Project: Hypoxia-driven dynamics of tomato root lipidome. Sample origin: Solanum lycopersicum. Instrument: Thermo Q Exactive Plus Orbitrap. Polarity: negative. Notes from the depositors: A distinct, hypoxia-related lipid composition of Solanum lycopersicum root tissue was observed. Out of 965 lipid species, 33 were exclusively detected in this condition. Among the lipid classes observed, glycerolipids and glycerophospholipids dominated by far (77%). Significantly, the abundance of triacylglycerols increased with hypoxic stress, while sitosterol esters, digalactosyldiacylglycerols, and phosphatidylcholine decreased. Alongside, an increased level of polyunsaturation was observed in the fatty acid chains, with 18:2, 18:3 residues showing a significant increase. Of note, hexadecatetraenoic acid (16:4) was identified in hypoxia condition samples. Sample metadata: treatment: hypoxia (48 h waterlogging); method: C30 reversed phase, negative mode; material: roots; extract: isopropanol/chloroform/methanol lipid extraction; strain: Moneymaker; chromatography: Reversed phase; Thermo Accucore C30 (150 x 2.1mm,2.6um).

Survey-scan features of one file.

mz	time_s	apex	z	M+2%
146.930	1045	5.1e4	-	-
158.968	1047	1.0e5	-	-
159.040	1047	8.4e4	-	-
827.591	1048	2.0e5	1	-
128.927	1048	1.3e5	-	-
763.550	1048	7.3e4	1	-
260.899	1048	7.0e4	-	-
845.611	1048	6.6e4	-	-
242.906	1048	5.4e4	-	-
112.981	1050	2.1e5	-	-
256.906	1050	1.2e5	-	-
198.864	1050	7.5e4	-	-
338.858	1050	7.4e4	-	-
214.909	1050	7.3e4	-	-
158.892	1050	6.8e4	-	-
189.921	1052	5.3e5	-	-
100.925	1052	3.8e5	-	-
259.901	1052	2.4e5	1	-
257.909	1052	9.8e4	-	-
854.629	1052	8.7e4	1	-
115.880	1052	7.0e4	-	-
334.824	1052	5.3e4	-	-
303.899	1053	2.0e5	-	-
116.924	1053	8.7e4	-	-
115.941	1053	8.4e4	-	-
115.959	1053	8.2e4	-	-
119.933	1053	5.0e4	-	-
112.980	1055	2.1e5	-	-
199.851	1055	2.0e5	-	-
158.969	1055	7.9e4	-	-
112.998	1056	7.0e4	-	-
101.932	1058	5.1e5	-	-
213.910	1058	2.3e5	-	-
322.798	1058	8.6e4	-	-
116.886	1058	6.3e4	-	-
144.865	1058	6.3e4	-	-
304.899	1058	5.7e4	-	-
417.876	1058	5.2e4	-	-
324.795	1058	5.1e4	-	-
798.567	1058	5.1e4	1	-
549.298	1060	6.1e4	-	-
756.556	1061	3.0e5	1	15
471.385	1061	2.6e5	1	-
127.039	1061	9.5e4	-	-
144.928	1061	7.4e4	-	-
944.675	1061	5.7e4	1	-
547.297	1061	5.1e4	1	-
118.935	1063	1.8e5	-	-
160.935	1064	1.2e5	-	-
176.913	1064	8.9e4	-	-
116.969	1064	5.6e4	-	-
965.644	1064	5.1e4	-	-
113.024	1068	2.5e5	-	-
210.916	1068	1.3e5	-	-
118.932	1068	1.1e5	-	-
744.556	1068	6.5e4	-	-
193.931	1068	5.6e4	-	-
130.928	1069	3.0e5	-	-
138.019	1069	2.5e5	-	-
144.917	1069	7.2e4	-	-
410.843	1069	5.6e4	-	-
693.547	1073	1.2e5	1	27
827.590	1073	1.0e5	1	-
205.883	1073	5.3e4	-	-
331.829	1074	6.7e4	-	-
158.892	1076	7.3e4	-	-
284.867	1076	5.2e4	-	-
858.624	1079	6.7e4	1	-
112.998	1079	6.1e4	-	-
551.199	1081	1.7e5	-	-
991.658	1081	1.4e5	1	20
127.039	1081	8.6e4	-	-
158.968	1081	8.5e4	-	-
112.945	1082	1.8e5	-	-
756.556	1082	1.6e5	1	-
722.556	1082	6.2e4	-	-
654.569	1082	6.2e4	-	-
113.023	1085	2.5e5	-	-
515.447	1085	6.1e4	-	-
828.577	1087	1.1e5	-	-
259.901	1089	4.3e5	-	-
216.853	1089	4.2e5	-	-
341.858	1089	3.3e5	-	-
130.928	1089	2.9e5	-	-
201.859	1089	2.4e5	-	-
256.906	1089	2.1e5	-	-
135.894	1089	1.7e5	-	-
340.860	1089	1.2e5	-	-
198.864	1089	1.2e5	-	-
343.853	1089	1.1e5	-	-
157.900	1089	1.1e5	-	-
115.879	1089	1.1e5	-	-
260.899	1089	1.0e5	-	-
116.932	1089	7.5e4	-	-
490.786	1089	7.0e4	-	-
242.906	1089	6.9e4	-	-
116.886	1089	6.8e4	-	-
409.845	1089	5.7e4	-	-
191.107	1089	5.3e4	-	-
150.889	1089	5.2e4	-	-
136.891	1090	3.6e5	-	-
974.625	1090	2.0e5	1	33
115.924	1090	1.2e5	-	-
681.513	1090	1.2e5	1	-
248.960	1090	1.1e5	-	-
928.636	1090	9.9e4	1	-
615.500	1090	9.7e4	1	-
637.506	1090	6.0e4	-	-
307.905	1090	5.1e4	-	-
491.784	1090	4.8e4	-	-
170.832	1090	4.8e4	-	-
937.534	1092	3.2e5	1	38
158.969	1092	8.7e4	-	-
132.899	1092	7.0e4	-	-
137.891	1092	4.9e4	-	-
294.180	1093	8.4e4	-	-
158.984	1093	5.0e4	-	-
862.654	1095	1.7e5	1	-
159.039	1095	9.1e4	-	-
209.849	1095	6.1e4	-	-
922.639	1095	5.7e4	-	-
814.642	1097	5.9e4	-	-
159.038	1098	8.1e4	-	-
714.508	1100	3.0e5	1	11
146.922	1100	2.8e5	-	-
115.880	1100	7.3e4	-	-
126.018	1100	5.5e4	-	-
103.632	1100	5.2e4	-	-
158.911	1102	7.6e4	-	-
870.623	1102	6.9e4	1	-
113.024	1105	2.6e5	-	-
102.931	1105	1.4e5	-	-
158.892	1105	6.9e4	-	-
146.927	1106	1.3e5	-	-
100.925	1108	3.8e5	-	-
958.691	1108	7.1e4	1	-
112.946	1110	1.9e5	-	-
115.915	1110	1.2e5	-	-
144.916	1110	7.4e4	-	-
116.886	1110	6.3e4	-	-
828.577	1111	4.7e5	1	15
112.981	1111	2.4e5	-	-
842.590	1111	1.7e5	1	-
575.393	1111	1.2e5	1	-
115.915	1111	1.1e5	-	-
115.916	1111	1.0e5	-	-
499.380	1111	7.4e4	-	-
144.866	1111	6.3e4	-	-
134.921	1113	1.5e5	-	-
111.007	1113	6.9e4	-	-
744.556	1114	4.4e5	1	9
112.980	1114	2.2e5	-	-
112.998	1114	7.9e4	-	-
146.922	1118	3.0e5	-	-
782.571	1118	5.6e4	-	-
287.866	1118	4.7e4	-	-
121.028	1119	3.1e5	-	-
332.827	1119	1.4e5	-	-
515.447	1119	1.3e5	1	-
113.023	1121	2.7e5	-	-
709.563	1121	6.5e4	-	-
871.632	1121	5.7e4	-	-
248.961	1122	8.6e4	-	-
331.829	1122	5.3e4	-	-
676.557	1122	4.8e4	-	-
101.932	1126	4.2e5	-	-
846.624	1126	1.4e5	1	-
134.921	1126	1.3e5	-	-
410.843	1126	5.1e4	-	-
906.645	1126	4.7e4	-	-
844.653	1127	2.2e5	1	11
158.981	1127	9.6e4	-	-
115.960	1129	9.9e4	-	-
609.558	1129	9.6e4	1	-
144.978	1129	6.0e4	-	-
677.545	1129	5.1e4	-	-
142.928	1132	5.3e5	-	-
199.851	1132	2.0e5	-	-
874.664	1134	3.6e5	1	15
811.520	1134	3.1e5	1	30
130.928	1134	2.6e5	-	-
119.923	1134	1.1e5	-	-
117.918	1135	4.5e5	-	-
117.924	1135	1.5e5	-	-
128.927	1135	1.2e5	-	-
274.896	1135	7.5e4	-	-
101.932	1137	4.9e5	-	-
260.899	1137	7.8e4	-	-
782.572	1138	2.5e5	1	16
112.945	1138	2.0e5	-	-
649.521	1138	1.5e5	1	-
212.849	1138	8.2e4	-	-
763.516	1138	5.3e4	-	-
208.848	1138	5.1e4	-	-
113.024	1142	1.0e5	-	-
127.039	1142	9.8e4	-	-
946.691	1143	1.8e5	1	22
728.525	1143	5.8e4	-	-
529.463	1145	2.8e5	1	-
112.946	1145	1.7e5	-	-
112.980	1147	2.2e5	-	-
134.921	1147	1.6e5	-	-
796.587	1147	9.2e4	1	-
112.998	1147	8.7e4	-	-
956.614	1147	7.6e4	1	-
910.625	1147	5.6e4	-	-
100.925	1148	3.7e5	-	-
158.968	1148	1.1e5	-	-
144.916	1148	6.9e4	-	-
547.362	1148	6.2e4	-	-
228.994	1150	1.1e5	-	-
115.915	1150	1.0e5	-	-
115.959	1150	8.4e4	-	-
158.892	1150	7.5e4	-	-
112.981	1151	2.2e5	-	-
643.179	1155	2.4e5	-	-
919.501	1155	5.3e4	1	-
736.572	1156	9.8e4	1	-
239.060	1156	5.4e4	-	-
113.023	1158	2.6e5	-	-
668.584	1158	1.3e5	1	-
115.916	1158	1.1e5	-	-
144.979	1158	5.6e4	-	-
322.798	1159	6.5e4	-	-
144.928	1161	7.0e4	-	-
100.925	1163	3.9e5	-	-
130.928	1163	2.6e5	-	-
113.024	1163	1.6e5	-	-
145.926	1163	1.4e5	-	-
214.909	1163	6.9e4	-	-
144.916	1163	6.8e4	-	-
332.856	1163	6.7e4	-	-
134.894	1164	5.1e5	-	-
112.980	1164	2.1e5	-	-
868.608	1164	8.8e4	1	-
146.938	1164	7.0e4	-	-
854.592	1166	3.9e5	1	-
874.664	1166	2.2e5	1	25
872.638	1166	7.0e4	1	-
115.923	1168	8.9e4	-	-
453.226	1168	5.1e4	-	-
116.968	1169	6.7e4	-	-
130.928	1172	2.5e5	-	-
115.915	1172	9.9e4	-	-
884.639	1174	3.0e5	1	18
529.463	1174	2.4e5	1	12
116.924	1174	8.0e4	-	-
652.588	1174	6.7e4	-	-
812.572	1176	4.2e5	1	22
158.892	1176	8.8e4	-	-
144.980	1176	4.9e4	-	-
158.911	1177	6.3e4	-	-
856.603	1177	6.1e4	1	-
130.928	1179	2.4e5	-	-
112.980	1179	2.2e5	-	-
160.892	1179	1.6e5	-	-
111.007	1179	6.5e4	-	-
158.081	1179	6.4e4	-	-
113.024	1180	2.6e5	-	-
158.968	1180	1.0e5	-	-
204.882	1180	8.5e4	-	-
945.518	1180	7.9e4	-	-
200.884	1180	6.7e4	-	-
202.883	1180	5.1e4	-	-
146.922	1185	3.2e5	-	-
115.915	1185	9.7e4	-	-
577.500	1187	6.0e4	-	-
872.640	1188	3.3e5	1	19
112.945	1188	2.0e5	-	-
115.879	1188	8.3e4	-	-
116.886	1188	5.4e4	-	-
117.918	1190	3.7e5	-	-
146.922	1190	2.8e5	-	-
112.980	1190	2.4e5	-	-
206.883	1190	1.1e5	-	-
856.653	1192	1.3e5	1	-
176.913	1192	1.1e5	-	-
144.959	1192	7.6e4	-	-
112.988	1193	1.9e5	-	-
100.945	1193	6.8e4	-	-
111.007	1193	6.1e4	-	-
113.023	1195	2.8e5	-	-
131.914	1195	2.2e5	-	-
826.598	1195	1.2e5	1	-
115.959	1195	9.7e4	-	-
158.990	1195	7.6e4	-	-
333.856	1198	1.1e5	-	-
158.892	1198	8.9e4	-	-
858.667	1198	6.4e4	1	-
206.850	1198	5.5e4	-	-
334.855	1200	1.3e5	-	-
246.824	1200	5.5e4	-	-
113.023	1201	2.8e5	-	-
784.587	1201	2.6e5	1	15
330.857	1201	1.1e5	-	-
840.612	1201	5.1e4	1	-
998.722	1203	9.1e4	1	-
144.979	1203	5.5e4	-	-
543.479	1206	1.5e5	-	-
723.579	1206	1.1e5	-	-
769.585	1206	5.2e4	-	-
112.998	1208	8.8e4	-	-
210.848	1208	6.1e4	-	-
338.858	1211	8.3e4	-	-
322.798	1213	8.7e4	-	-
115.916	1214	8.9e4	-	-
115.925	1214	7.9e4	-	-
881.576	1214	7.8e4	-	-
767.584	1214	6.7e4	1	-
158.892	1216	9.5e4	-	-
144.916	1216	5.8e4	-	-
100.925	1217	3.7e5	-	-
860.639	1217	1.4e5	1	-
856.652	1217	1.1e5	1	-
324.795	1217	5.3e4	-	-
101.940	1219	1.2e5	-	-
335.856	1219	9.8e4	-	-
112.998	1219	5.8e4	-	-
329.902	1219	5.6e4	-	-
116.931	1219	5.4e4	-	-
712.611	1221	1.2e5	1	-
288.865	1221	5.7e4	-	-
178.883	1221	4.8e4	-	-
112.945	1222	2.2e5	-	-
134.921	1222	1.4e5	-	-
780.598	1222	9.8e4	1	-
826.588	1222	7.1e4	1	-
144.866	1222	5.5e4	-	-
116.924	1224	7.3e4	-	-
127.039	1227	1.1e5	-	-
115.915	1227	9.2e4	-	-
584.139	1227	5.4e4	-	-
960.708	1229	6.5e4	1	-
144.928	1229	6.3e4	-	-
636.594	1229	5.2e4	-	-
100.925	1230	3.5e5	-	-
113.023	1230	2.7e5	-	-
782.526	1230	9.4e4	-	-
483.196	1230	6.9e4	-	-
657.472	1230	6.0e4	-	-
115.915	1232	1.0e5	-	-
160.990	1232	1.0e5	-	-
146.922	1234	3.3e5	-	-
160.917	1234	2.8e5	-	-
437.206	1234	2.7e5	1	-
112.988	1234	2.4e5	-	-
160.978	1234	2.0e5	-	-
129.018	1234	1.9e5	-	-
957.670	1234	6.7e4	-	-
868.608	1235	4.0e5	1	-
159.038	1235	8.0e4	-	-
115.879	1237	9.9e4	-	-
158.909	1237	9.5e4	-	-
112.998	1237	8.1e4	-	-
842.674	1237	7.5e4	-	-
814.587	1237	7.5e4	1	-
768.597	1237	6.4e4	1	-
700.610	1237	5.6e4	1	-
737.595	1238	3.2e5	1	14
121.028	1238	2.9e5	-	-
783.600	1238	2.6e5	1	-
158.968	1238	1.2e5	-	-
956.666	1238	1.1e5	-	-
116.924	1238	8.4e4	-	-
115.916	1238	8.2e4	-	-
239.060	1238	7.7e4	-	-
116.886	1238	6.4e4	-	-
113.024	1240	1.6e5	-	-
879.636	1240	1.2e5	1	-
159.982	1240	5.8e4	-	-
158.892	1242	9.2e4	-	-
165.040	1242	6.5e4	-	-
870.623	1243	3.5e5	1	15
763.609	1243	1.1e5	1	-
898.655	1243	1.0e5	1	-
809.616	1243	5.9e4	-	-
112.946	1246	2.0e5	-	-
712.610	1246	1.4e5	1	-
853.620	1246	6.7e4	-	-
555.479	1246	6.0e4	-	-
193.931	1246	4.7e4	-	-
780.598	1248	1.5e5	1	-
826.589	1248	8.8e4	1	-
162.893	1250	2.7e5	-	-
196.878	1250	5.9e4	-	-
772.587	1253	1.9e5	1	-
737.594	1253	9.4e4	-	-
203.883	1253	7.2e4	-	-
111.007	1253	5.2e4	-	-
112.980	1255	2.3e5	-	-
407.169	1255	1.1e5	-	-
112.998	1255	7.4e4	-	-
810.601	1255	6.9e4	1	-
551.199	1256	3.2e5	1	-
180.973	1258	1.1e5	-	-
158.892	1259	8.3e4	-	-
112.981	1261	2.4e5	-	-
248.960	1261	1.2e5	-	-
840.613	1261	6.7e4	1	-
332.827	1262	1.1e5	-	-
